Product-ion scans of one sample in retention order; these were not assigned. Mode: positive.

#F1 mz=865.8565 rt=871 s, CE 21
Large [above 50% of base peak] | 102.1278
Medium [10-50%] | 197.0956,416.1118,735.2145,854.8813

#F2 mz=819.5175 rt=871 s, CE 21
Large [above 50% of base peak] | 86.0727,126.0029,156.1748,202.8553,206.9321,291.1560,719.8241

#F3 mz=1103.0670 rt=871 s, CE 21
Large [above 50% of base peak] | 1103.0680
Medium [10-50%] | 124.0693,163.8592,358.3289,575.3886,581.5728,701.5984,999.3279

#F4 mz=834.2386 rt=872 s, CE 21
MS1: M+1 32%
Large [above 50% of base peak] | 834.2393
Medium [10-50%] | 172.1698,355.0708,356.0712,357.0685,369.3515
Small [below 10%] | 92.9156,136.0776,223.9768,235.2574,299.0650,571.2189,747.4789,826.3772

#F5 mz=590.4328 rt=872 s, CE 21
Large [above 50% of base peak] | 102.1278
Medium [10-50%] | 73.0106,112.9973,153.8959,214.9307,235.7705,308.9946,317.8210,367.7303,424.4868,590.4327

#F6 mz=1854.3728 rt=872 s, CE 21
Large [above 50% of base peak] | 1300.2216,1375.1926,1505.3942
Medium [10-50%] | 209.6778,228.3112,268.6862,485.9919,537.6104,694.6635,1732.1272

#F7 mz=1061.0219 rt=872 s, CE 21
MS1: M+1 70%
Large [above 50% of base peak] | 1061.0238
Medium [10-50%] | 322.3921,904.8218,908.2333

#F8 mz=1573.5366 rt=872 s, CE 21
Large [above 50% of base peak] | 159.0416,162.0917,222.9226,429.3217,446.2951,487.1696,710.0493,725.6866,737.9259,742.5082,896.0378,1283.0054

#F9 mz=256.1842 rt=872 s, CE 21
Large [above 50% of base peak] | 256.1841
Small [below 10%] | 88.0757,125.1072,194.0092

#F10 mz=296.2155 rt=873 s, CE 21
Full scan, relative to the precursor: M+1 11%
Large [above 50% of base peak] | 296.2155
Medium [10-50%] | 125.1073,207.1856

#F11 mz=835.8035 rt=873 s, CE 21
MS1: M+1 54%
Large [above 50% of base peak] | 163.8141,172.1698,173.1723,215.9623,367.3947,369.3515,370.3534,617.5418,728.9711,742.8087

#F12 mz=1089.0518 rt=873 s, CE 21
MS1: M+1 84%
Large [above 50% of base peak] | 1089.0548
Medium [10-50%] | 161.8522,639.2742,1028.4783

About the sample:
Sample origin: Homo sapiens; human cytomegalovirus
Mass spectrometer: Thermo Orbitrap Exploris 240
Study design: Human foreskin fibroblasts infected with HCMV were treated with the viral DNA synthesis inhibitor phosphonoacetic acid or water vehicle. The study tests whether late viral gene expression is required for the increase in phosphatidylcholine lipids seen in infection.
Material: cultured primary fibroblast cells
Strain: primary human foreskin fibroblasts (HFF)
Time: 72 hours post infection
Treatment: HCMV infection with vehicle (water)
Method: positive mode, reversed phase C18
Study: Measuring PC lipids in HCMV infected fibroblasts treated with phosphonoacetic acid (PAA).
